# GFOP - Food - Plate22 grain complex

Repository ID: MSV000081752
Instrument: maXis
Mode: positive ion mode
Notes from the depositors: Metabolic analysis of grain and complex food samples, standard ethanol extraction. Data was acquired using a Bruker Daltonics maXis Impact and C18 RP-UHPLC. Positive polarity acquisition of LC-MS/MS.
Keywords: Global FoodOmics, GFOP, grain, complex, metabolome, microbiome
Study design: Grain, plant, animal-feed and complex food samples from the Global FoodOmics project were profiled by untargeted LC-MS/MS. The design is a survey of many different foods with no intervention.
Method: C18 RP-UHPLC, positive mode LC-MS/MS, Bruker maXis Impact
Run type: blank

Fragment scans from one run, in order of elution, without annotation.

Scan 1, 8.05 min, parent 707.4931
- big peaks (> 50 %): 707.4935
- small peaks (≤ 15 %): 707.3813

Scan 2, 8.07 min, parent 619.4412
- big peaks (> 50 %): 540.0066	619.4391
- mid-size peaks (15–50 %): 393.9716	413.9785	455.9873	475.9940	477.9906	558.0176
- small peaks (≤ 15 %): 125.9912	269.9383	287.9474	289.9455	291.9384	331.9520	351.9594	353.9560	411.9811	415.9733	457.9828	478.9888	541.0090	602.0217

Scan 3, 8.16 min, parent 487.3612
- big peaks (> 50 %): 487.3612
- small peaks (≤ 15 %): 91.0555	127.0753	133.1018	149.0954

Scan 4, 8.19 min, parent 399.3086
- big peaks (> 50 %): 399.3069
- small peaks (≤ 15 %): 175.0174	231.0766

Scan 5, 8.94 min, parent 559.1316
- big peaks (> 50 %): 559.1294
- small peaks (≤ 15 %): 223.0670	224.0628	225.0523	227.0207	227.0456	285.0208	287.0115	299.0627	301.0604	355.0752	356.0720	357.0665

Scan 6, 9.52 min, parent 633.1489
- big peaks (> 50 %): 633.1505
- mid-size peaks (15–50 %): 357.0675
- small peaks (≤ 15 %): 167.0555	223.0631	225.0500	226.0451	227.0399	285.0073	286.0106	287.0048	299.0627	300.0634	301.0600	355.0714	356.0715	358.0659	360.0274	361.0267	371.1008	372.0997	373.1017	431.0890

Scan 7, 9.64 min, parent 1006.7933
- big peaks (> 50 %): 306.2788	308.2948
- mid-size peaks (15–50 %): 307.2826	309.2980	601.5229	602.5197	603.5344
- small peaks (≤ 15 %): 121.1033	263.2377	304.2627	310.3021	428.2525	599.5060	600.5120	604.5391	605.5404	1004.7648

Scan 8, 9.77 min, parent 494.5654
- big peaks (> 50 %): 494.5666
- small peaks (≤ 15 %): 270.3156

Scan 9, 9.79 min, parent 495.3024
- big peaks (> 50 %): 494.5673
- mid-size peaks (15–50 %): 495.3001	495.5696
- small peaks (≤ 15 %): 494.4865	495.2408

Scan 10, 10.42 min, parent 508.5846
- big peaks (> 50 %): 508.5826
- small peaks (≤ 15 %): 507.3295

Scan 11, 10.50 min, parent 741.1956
- big peaks (> 50 %): 299.0624	359.0274
- mid-size peaks (15–50 %): 149.0457	167.0557	225.0442	239.0961	281.0526	300.0616	344.9760	355.0713	361.0277	415.0371
- small peaks (≤ 15 %): 147.0646	221.0857	240.0956	285.0106	301.0611	341.0203	360.0262	416.0381	417.0334	429.0909

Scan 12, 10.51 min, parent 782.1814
- big peaks (> 50 %): 782.1915
- mid-size peaks (15–50 %): 184.0716	357.0645
- small peaks (≤ 15 %): 167.0567	223.0627	224.0632	225.0570	285.0110	287.0071	299.0621	300.0628	301.0615	355.0657	356.0741	358.0666	361.0264	362.0264	363.0217	371.0965	372.1064	373.0996	431.0874

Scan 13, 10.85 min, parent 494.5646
- big peaks (> 50 %): 494.5661
- small peaks (≤ 15 %): 242.2856	492.5533

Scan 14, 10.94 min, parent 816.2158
- big peaks (> 50 %): 239.0931	299.0608	355.0699
- mid-size peaks (15–50 %): 149.0440	167.0567	221.0813	225.0440	240.0970	285.0069	300.0614	356.0693	357.0661	359.0303	415.0371
- small peaks (≤ 15 %): 184.0727	281.0496	301.0618	360.0293	361.0209	416.0351	419.0044	429.0955

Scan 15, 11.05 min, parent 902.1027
- big peaks (> 50 %): 902.0994
- small peaks (≤ 15 %): 203.1321	229.1424	283.2650	475.2871	533.3326	549.4868	551.5285	575.4966	576.5093	577.5213	591.3714	601.5184	603.5323	649.4117	707.4523

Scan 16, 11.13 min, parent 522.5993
- big peaks (> 50 %): 522.5980
- small peaks (≤ 15 %): 270.3047	520.5840

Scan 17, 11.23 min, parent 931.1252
- big peaks (> 50 %): 931.1198
- small peaks (≤ 15 %): 157.1225	337.1710	417.2460	475.2869	533.3246	549.4929	575.5043	576.4985	577.5140	591.3752	601.5244	602.5286	603.5288	604.5386	649.4149	707.4554	765.4955	823.5217	928.1558	928.6406	929.1520

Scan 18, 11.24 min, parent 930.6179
- big peaks (> 50 %): 930.6189
- small peaks (≤ 15 %): 157.1220	359.1992	417.2466	475.2931	533.3239	549.4886	575.5032	576.5004	577.5188	591.3615	601.5259	602.5328	603.5359	605.5463	649.4111	707.4592	765.4974	823.5405	928.6348

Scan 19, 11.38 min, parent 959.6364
- big peaks (> 50 %): 959.6394
- small peaks (≤ 15 %): 99.0801	117.0903	417.2462	475.2911	591.3681	650.4145	707.4434	765.4958	881.5870	937.1349	957.6801

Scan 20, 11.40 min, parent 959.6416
- big peaks (> 50 %): 959.6381
- small peaks (≤ 15 %): 87.0471	99.0802	157.1213	417.2511	475.2884	533.3309	591.3737	649.4201	707.4629	765.5011	881.6023	957.1619	957.6597

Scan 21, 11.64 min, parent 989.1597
- big peaks (> 50 %): 989.1644
- small peaks (≤ 15 %): 283.2638	475.2835	533.3306	649.3949	707.4551	824.5479	902.6293	903.1306	986.1755	986.6980

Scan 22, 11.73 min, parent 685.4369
- big peaks (> 50 %): 685.4362
- small peaks (≤ 15 %): 665.4633

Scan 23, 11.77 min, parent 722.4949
- big peaks (> 50 %): 685.4378
- mid-size peaks (15–50 %): 495.2672	551.3290	607.3914	608.3942	663.4553	686.4399
- small peaks (≤ 15 %): 439.2082	440.2105	496.2716	497.2688	552.3333	553.3397	609.4022	664.4593	665.4503	687.4523	703.4308

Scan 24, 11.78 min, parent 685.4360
- big peaks (> 50 %): 685.4361

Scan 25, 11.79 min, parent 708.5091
- big peaks (> 50 %): 495.2671	551.3269	607.3912	663.4543
- mid-size peaks (15–50 %): 496.2688	552.3348	608.3934	664.4571
- small peaks (≤ 15 %): 439.2010	440.2119	497.2641	551.2288	553.3354	607.2822	609.3964	665.4618	708.5135

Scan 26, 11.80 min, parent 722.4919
- big peaks (> 50 %): 685.4365
- mid-size peaks (15–50 %): 495.2671	551.3306	552.3356	607.3914	608.3946	663.4515	686.4398
- small peaks (≤ 15 %): 148.9955	439.2042	440.2065	496.2703	497.2725	553.3290	607.3070	609.3910	664.4594	665.4609	685.8865	687.4459	703.4531

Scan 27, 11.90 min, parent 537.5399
- big peaks (> 50 %): 282.2796
- mid-size peaks (15–50 %): 283.2834	299.3058
- small peaks (≤ 15 %): 254.2487	281.2956	284.2849	300.3093	301.3184	310.3176	535.3267	537.5343

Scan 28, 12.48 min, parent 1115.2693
- big peaks (> 50 %): 1115.2699
- mid-size peaks (15–50 %): 283.2599
- small peaks (≤ 15 %): 311.2934	1113.2854

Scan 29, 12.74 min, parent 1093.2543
- big peaks (> 50 %): 1093.2548
- mid-size peaks (15–50 %): 283.2589
- small peaks (≤ 15 %): 284.2647	311.2907

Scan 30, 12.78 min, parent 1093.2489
- big peaks (> 50 %): 1093.2494
- mid-size peaks (15–50 %): 283.2655	311.2980
- small peaks (≤ 15 %): 284.2624	1090.7874

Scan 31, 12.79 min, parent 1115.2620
- big peaks (> 50 %): 1115.2661
- small peaks (≤ 15 %): 133.0856	283.2612	284.2726	311.2965	1112.8124

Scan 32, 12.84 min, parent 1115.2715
- big peaks (> 50 %): 1115.2679
- mid-size peaks (15–50 %): 283.2613
- small peaks (≤ 15 %): 284.2673	311.2955	312.3051	1112.2968

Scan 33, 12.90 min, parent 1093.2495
- big peaks (> 50 %): 1093.2533
- mid-size peaks (15–50 %): 283.2642
- small peaks (≤ 15 %): 284.2657	311.2954	312.2992	1090.2585	1091.2699

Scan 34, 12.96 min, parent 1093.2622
- big peaks (> 50 %): 1093.2529
- mid-size peaks (15–50 %): 283.2627
- small peaks (≤ 15 %): 284.2677	311.2891	312.2993

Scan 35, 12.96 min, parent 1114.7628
- big peaks (> 50 %): 1114.7665
- mid-size peaks (15–50 %): 283.2648
- small peaks (≤ 15 %): 284.2675	311.2964	1112.7942

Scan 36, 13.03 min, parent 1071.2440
- big peaks (> 50 %): 1071.2407
- mid-size peaks (15–50 %): 283.2634
